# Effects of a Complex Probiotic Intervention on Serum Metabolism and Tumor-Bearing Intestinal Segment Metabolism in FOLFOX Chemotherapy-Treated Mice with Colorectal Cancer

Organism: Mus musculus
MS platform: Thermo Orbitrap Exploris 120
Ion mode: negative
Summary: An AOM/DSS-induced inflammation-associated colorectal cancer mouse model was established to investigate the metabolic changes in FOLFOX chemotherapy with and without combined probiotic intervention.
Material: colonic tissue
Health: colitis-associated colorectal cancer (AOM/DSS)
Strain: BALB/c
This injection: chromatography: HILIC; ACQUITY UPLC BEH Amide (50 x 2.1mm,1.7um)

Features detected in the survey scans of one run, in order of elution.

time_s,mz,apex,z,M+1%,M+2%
172,331.263,3.2e5,-,-,-
172,493.983,3.2e5,-,-,-
172,543.002,3.0e5,-,-,-
172,478.007,2.9e5,-,-,-
172,543.012,2.8e5,-,-,-
172,668.026,2.6e5,-,-,-
172,705.975,2.4e5,-,-,-
172,227.960,2.3e5,-,-,-
172,830.989,1.8e5,-,-,-
172,322.113,1.5e5,-,-,-
172,545.000,1.3e5,-,-,-
172,699.969,1.3e5,-,-,-
172,846.963,1.1e5,-,-,-
172,371.050,1.1e5,-,-,-
172,509.959,1.1e5,-,-,-
172,215.032,1.1e5,-,-,-
172,576.952,9.7e4,-,-,-
172,352.120,9.4e4,-,-,-
172,815.015,9.2e4,-,-,-
172,134.049,1.1e6,-,-,-
172,301.201,8.4e5,-,-,-
172,209.948,6.6e5,1,12,14
172,417.999,6.2e5,-,-,-
172,433.973,5.4e5,1,10,19
172,275.031,5.4e5,-,-,-
172,333.986,4.3e5,1,16,21
172,368.116,3.4e5,-,-,-
172,274.060,2.9e5,-,-,-
172,580.969,2.5e5,-,-,-
172,291.005,2.4e5,-,-,-
172,328.235,2.3e5,-,-,-
172,123.902,2.3e5,-,-,-
172,198.074,2.1e5,-,-,-
172,574.955,2.1e5,-,-,-
172,213.012,2.0e5,-,-,-
172,306.251,1.9e5,-,-,-
172,351.016,1.8e5,-,-,-
172,88.004,1.8e5,-,-,-
172,323.076,1.7e5,-,-,-
172,329.248,1.7e5,-,-,-
172,564.996,1.5e5,-,-,-
172,163.999,1.3e5,-,-,-
172,444.965,1.2e5,-,-,-
172,449.947,1.2e5,-,-,-
172,414.074,1.2e5,-,-,-
172,271.967,1.2e5,-,-,-
172,214.048,1.2e5,-,-,-
172,480.981,1.2e5,-,-,-
172,721.951,1.1e5,-,-,-
172,690.000,1.1e5,-,-,-
172,596.943,1.0e5,-,-,-
172,640.979,9.3e4,-,-,-
173,281.995,1.2e6,1,7,-
173,266.018,1.1e6,1,17,17
173,206.010,8.4e5,-,-,-
173,217.082,6.1e5,-,-,-
173,258.082,4.5e5,1,15,-
173,428.990,3.8e5,-,-,-
173,413.014,3.0e5,1,24,22
173,221.984,2.9e5,-,-,-
173,349.963,2.7e5,-,-,-
173,353.005,1.8e5,-,-,-
173,496.957,1.5e5,-,-,-
173,368.980,1.5e5,-,-,-
173,575.986,1.4e5,-,-,-
173,415.989,1.1e5,-,-,-
173,526.968,1.0e5,-,-,-
173,489.000,9.4e4,-,-,-
174,355.980,2.0e5,-,-,-
174,253.030,2.0e5,-,-,-
174,267.145,1.9e5,-,-,-
174,510.993,1.8e5,-,-,-
174,306.096,1.7e5,-,-,-
174,424.007,1.7e5,-,-,-
174,379.972,1.6e5,-,-,-
174,350.108,1.6e5,-,-,-
174,371.954,1.4e5,-,-,-
174,518.950,1.2e5,-,-,-
174,431.965,1.2e5,-,-,-
174,288.012,1.1e5,-,-,-
174,310.995,9.4e4,-,-,-
174,495.017,9.3e4,-,-,-
174,341.082,1.2e6,1,10,-
174,182.031,7.8e5,-,-,-
174,363.997,4.8e5,1,11,11
174,224.958,4.8e5,-,-,-
174,348.021,4.1e5,1,22,20
174,284.970,3.7e5,-,-,-
174,268.993,2.9e5,1,16,-
174,366.972,1.6e5,-,-,-
174,430.024,1.2e5,-,-,-
174,139.026,1.0e5,-,-,-
175,167.020,8.9e5,1,7,-
175,343.036,2.7e5,1,27,22
175,262.069,2.7e5,-,-,-
175,445.999,2.0e5,-,-,-
175,327.062,1.8e5,-,-,-
175,350.995,1.5e5,-,-,-
175,116.928,1.5e5,-,-,-
175,338.117,1.5e5,-,-,-
175,240.035,1.4e5,-,-,-
175,278.043,1.3e5,-,-,-
175,322.077,1.3e5,-,-,-
175,461.975,1.2e5,-,-,-
175,425.039,1.1e5,-,-,-
175,265.043,1.1e5,-,-,-
175,506.009,9.4e4,-,-,-
176,283.028,6.3e5,1,17,13
176,299.004,5.6e5,1,10,-
176,429.135,4.8e5,1,16,-
176,359.013,4.1e5,1,19,15
176,218.006,3.8e5,1,16,-
176,381.006,2.6e5,-,-,-
176,365.030,2.1e5,-,-,-
176,222.951,1.7e5,-,-,-
176,441.016,1.5e5,-,-,-
176,206.974,1.3e5,-,-,-
176,383.980,1.1e5,-,-,-
176,361.988,1.1e5,-,-,-
176,456.992,1.1e5,-,-,-
176,463.008,9.9e4,-,-,-
176,528.002,9.9e4,-,-,-
176,236.991,9.5e4,-,-,-
176,219.977,8.4e5,-,-,-
176,302.072,6.0e5,-,-,-
176,203.999,4.8e5,1,11,13
176,99.006,2.4e5,-,-,-
176,255.018,1.9e5,-,-,-
176,301.979,1.7e5,-,-,-
176,286.002,1.6e5,-,-,-
176,374.991,1.6e5,-,-,-
176,223.019,1.4e5,-,-,-
176,244.077,1.2e5,-,-,-
176,223.081,9.7e4,-,-,-
177,238.049,6.3e5,-,-,-
177,247.093,6.1e5,-,-,-
177,174.992,2.6e5,-,-,-
177,173.093,1.5e5,-,-,-
177,243.061,1.4e5,-,-,-
178,236.004,6.4e5,1,7,-
178,272.044,5.2e5,-,-,-
178,143.991,4.7e5,-,-,-
178,236.052,3.2e5,-,-,-
178,244.129,3.1e5,-,-,-
178,224.067,3.0e5,-,-,-
178,135.029,2.7e5,-,-,-
178,354.045,2.6e5,-,-,-
178,283.077,2.4e5,-,-,-
178,196.059,2.1e5,-,-,-
178,443.114,1.7e5,-,-,-
178,226.996,1.7e5,-,-,-
178,316.088,1.5e5,-,-,-
178,352.056,1.3e5,-,-,-
178,133.014,1.3e5,-,-,-
178,128.071,1.2e5,-,-,-
178,254.062,1.2e5,-,-,-
178,125.900,1.2e5,-,-,-
178,215.128,2.0e5,-,-,-
178,270.083,1.4e5,-,-,-
178,262.954,1.3e5,-,-,-
179,278.928,4.8e5,-,-,-
179,314.979,2.6e5,-,-,-
179,165.019,1.2e5,-,-,-
180,334.837,5.5e5,-,-,-
180,252.892,5.3e5,-,-,-
180,154.036,4.7e5,-,-,-
180,172.957,2.1e5,-,-,-
180,154.947,1.9e5,-,-,-
181,155.020,8.6e5,-,-,-
181,134.047,3.0e5,-,-,-
181,307.122,2.8e5,-,-,-
181,208.072,2.2e5,-,-,-
181,509.861,1.4e5,-,-,-
181,411.884,9.7e4,-,-,-
181,212.032,1.1e6,-,-,-
181,171.077,5.5e5,-,-,-
181,99.008,4.3e5,-,-,-
181,262.092,4.0e5,-,-,-
181,260.106,3.7e5,-,-,-
181,233.077,3.5e5,-,-,-
181,238.993,3.0e5,-,-,-
181,412.955,2.8e5,-,-,-
181,278.087,2.7e5,-,-,-
181,173.056,2.5e5,-,-,-
181,148.040,2.2e5,-,-,-
181,407.985,2.0e5,-,-,-
181,505.962,2.0e5,-,-,-
181,510.932,1.9e5,-,-,-
181,214.012,1.9e5,-,-,-
181,808.233,1.5e5,-,-,-
181,86.024,1.4e5,-,-,-
181,260.077,1.1e5,-,-,-
181,110.024,1.0e5,-,-,-
181,730.841,1.0e5,-,-,-
182,882.762,1.2e6,1,33,106
182,604.863,1.2e6,1,10,41
182,159.965,9.9e5,-,-,-
182,550.875,9.9e5,1,26,53
182,454.917,9.2e5,-,-,-
182,434.946,8.6e5,-,-,-
182,982.723,7.9e5,-,-,-
182,452.899,7.5e5,-,-,-
182,737.784,7.3e5,-,-,-
182,980.739,6.9e5,-,-,-
182,736.791,6.5e5,-,-,-
182,187.001,6.3e5,-,-,-
182,214.048,5.8e5,-,-,-
182,787.764,5.5e5,-,-,-
182,904.717,5.4e5,-,-,-
182,756.759,5.4e5,-,-,-
182,336.970,5.4e5,-,-,-
182,984.710,5.2e5,1,32,-
182,905.709,4.9e5,1,71,50
182,854.735,4.9e5,-,-,-
182,356.939,4.7e5,-,-,-
182,72.993,4.6e5,-,-,-
182,835.760,4.6e5,-,-,-
182,954.700,4.6e5,1,74,-
182,855.729,4.5e5,2,65,-
182,836.755,4.4e5,-,-,-
182,532.923,4.2e5,-,-,-
182,436.905,4.1e5,-,-,-
182,806.738,4.1e5,-,-,-
182,735.797,4.0e5,-,-,-
182,1003.688,3.9e5,1,79,-
182,834.768,3.9e5,-,-,-
182,396.978,3.9e5,-,-,-
182,1080.702,3.7e5,-,-,-
182,1082.685,3.7e5,-,-,-
182,338.928,3.6e5,-,-,-
182,1053.669,3.6e5,1,64,42
182,805.748,3.5e5,-,-,-
182,804.752,3.3e5,-,-,-
182,253.092,3.1e5,-,-,-
182,453.895,2.9e5,-,-,-
182,246.020,2.7e5,-,-,-
182,1022.662,2.6e5,1,52,-
182,159.029,2.6e5,-,-,-
182,1120.642,2.6e5,-,-,-
182,706.775,2.4e5,2,53,-
182,191.066,2.4e5,-,-,-
182,355.917,2.4e5,-,-,-
182,853.741,2.4e5,-,-,-
182,172.985,2.4e5,-,-,-
182,954.206,2.3e5,-,-,-
182,359.999,2.3e5,-,-,-
182,888.717,2.3e5,-,-,-
182,789.755,2.3e5,-,-,-
182,170.969,2.3e5,-,-,-
182,906.209,2.2e5,2,157,-
182,738.284,2.2e5,-,-,-
182,688.305,2.2e5,-,-,-
182,837.254,2.2e5,2,95,-
182,454.897,2.2e5,-,-,-
182,638.811,2.1e5,-,-,-
182,1122.627,2.1e5,-,-,-
182,353.208,2.1e5,-,-,-
182,905.217,2.1e5,-,-,-
182,1084.676,2.0e5,-,-,-
182,788.264,2.0e5,-,-,-
182,689.298,2.0e5,-,-,-
182,1072.646,1.9e5,1,98,-
182,510.883,1.9e5,-,-,-
182,887.729,1.9e5,-,-,-
182,955.195,1.9e5,2,181,-
182,113.024,1.9e5,-,-,-
182,936.718,1.9e5,-,-,-
182,401.208,1.8e5,-,-,-
182,377.208,1.8e5,-,-,-
182,630.899,1.8e5,-,-,-
182,1124.615,1.8e5,-,-,-
182,592.832,1.7e5,-,-,-
182,842.752,1.7e5,-,-,-
182,228.063,1.6e5,-,-,-
182,412.906,1.5e5,-,-,-
182,806.248,1.5e5,-,-,-
182,171.006,1.5e5,-,-,-
182,424.993,1.4e5,-,-,-
182,161.963,1.3e5,-,-,-
182,262.022,1.3e5,-,-,-
182,768.812,1.2e5,-,-,-
182,974.665,1.2e5,-,-,-
182,398.976,1.2e5,-,-,-
182,715.791,1.2e5,-,-,-
182,233.029,1.1e5,-,-,-
182,112.988,1.1e5,-,-,-
182,207.050,9.2e4,-,-,-
182,608.861,9.2e4,-,-,-
183,119.016,6.9e5,-,-,-
183,179.038,6.7e5,-,-,-
183,129.019,4.9e5,-,-,-
183,738.778,4.5e5,-,-,-
183,707.770,4.2e5,-,-,-
183,352.211,3.4e5,-,-,-
183,177.039,2.7e5,-,-,-
183,755.765,2.4e5,-,-,-
183,639.806,2.4e5,-,-,-
183,1052.676,2.3e5,-,-,-
183,956.683,2.3e5,2,66,-
183,206.066,2.2e5,-,-,-
183,840.754,2.2e5,-,-,-
183,824.720,2.2e5,-,-,-
183,379.224,2.1e5,-,-,-
183,1024.646,2.0e5,1,53,-
183,652.851,2.0e5,-,-,-
183,1005.179,2.0e5,2,115,-
183,132.946,1.9e5,-,-,-
183,737.292,1.8e5,-,-,-
183,838.742,1.8e5,-,-,-
183,739.273,1.8e5,2,132,-
183,97.978,1.7e5,-,-,-
183,1103.650,1.7e5,-,-,-
183,922.697,1.6e5,-,-,-
183,1006.663,1.6e5,-,-,-
183,76.313,1.6e5,-,-,-
183,221.154,1.5e5,-,-,-
183,708.270,1.5e5,-,-,-
183,1020.674,1.4e5,-,-,-
183,759.244,1.4e5,-,-,-
183,1154.623,1.3e5,-,-,-
183,757.261,1.3e5,-,-,-
183,144.973,1.3e5,-,-,-
183,212.957,1.2e5,-,-,-
183,381.239,1.1e5,-,-,-
183,691.279,9.8e4,-,-,-
183,85.029,9.6e4,-,-,-
183,219.098,4.7e5,-,-,-
183,757.754,4.7e5,-,-,-
183,689.783,3.7e5,2,43,-
183,708.765,3.6e5,-,-,-
183,807.731,3.1e5,-,-,-
183,758.745,3.1e5,-,-,-
183,658.781,3.0e5,-,-,-
183,173.008,2.4e5,-,-,-
183,657.788,2.3e5,-,-,-
183,924.685,2.2e5,1,57,-
183,742.776,2.2e5,-,-,-
183,190.035,2.2e5,-,-,-
183,237.061,2.0e5,-,-,-
183,807.240,1.9e5,-,-,-
183,858.705,1.6e5,-,-,-
183,202.938,1.5e5,-,-,-
183,235.120,1.5e5,-,-,-
183,758.253,1.4e5,-,-,-
183,1056.645,1.4e5,-,-,-
183,229.082,9.4e4,-,-,-
184,709.755,3.2e5,-,-,-
184,808.722,2.0e5,-,-,-
184,646.797,1.7e5,-,-,-
184,809.714,1.6e5,-,-,-
184,859.692,1.6e5,-,-,-
184,988.678,1.5e5,-,-,-
184,494.852,1.4e5,-,-,-
184,926.667,1.3e5,-,-,-
184,608.799,1.3e5,-,-,-
184,958.665,1.3e5,-,-,-
184,640.800,1.2e5,-,-,-
184,740.756,1.1e5,-,-,-
184,975.659,1.1e5,-,-,-
184,976.647,1.0e5,-,-,-
184,1007.654,9.5e4,-,-,-
185,155.020,8.8e5,-,-,-
185,75.008,8.1e5,-,-,-
185,644.799,3.3e5,-,-,-
185,137.996,3.2e5,-,-,-
185,659.774,2.3e5,2,46,-
185,759.732,2.0e5,-,-,-
185,660.769,2.0e5,-,-,-
185,609.792,1.6e5,-,-,-
185,890.695,1.5e5,-,-,-
185,679.741,1.4e5,2,51,-
185,710.748,1.4e5,-,-,-
185,1026.628,1.3e5,-,-,-
185,778.710,1.2e5,-,-,-
185,709.260,1.0e5,-,-,-
185,1029.596,1.0e5,-,-,-
185,677.757,1.0e5,-,-,-
185,661.262,9.9e4,-,-,-
185,776.726,9.1e4,-,-,-
185,114.980,5.2e5,-,-,-
185,726.744,2.7e5,1,48,-
185,728.728,2.4e5,-,-,-
185,661.755,1.7e5,2,50,-
185,730.715,1.6e5,-,-,-
185,790.734,1.6e5,-,-,-
185,828.689,1.5e5,-,-,-
185,610.784,1.5e5,-,-,-
185,678.749,1.3e5,-,-,-
186,158.970,8.7e5,-,-,-
186,159.077,6.3e5,-,-,-
186,296.900,5.8e5,-,-,-
186,530.790,5.5e5,-,-,-
186,546.822,5.1e5,1,13,42
186,590.810,4.9e5,-,-,-
186,628.767,4.1e5,1,37,39
186,630.747,2.4e5,-,-,-
186,160.949,2.0e5,-,-,-
186,102.056,1.9e5,-,-,-
186,631.742,1.7e5,1,62,-
186,729.721,1.7e5,-,-,-
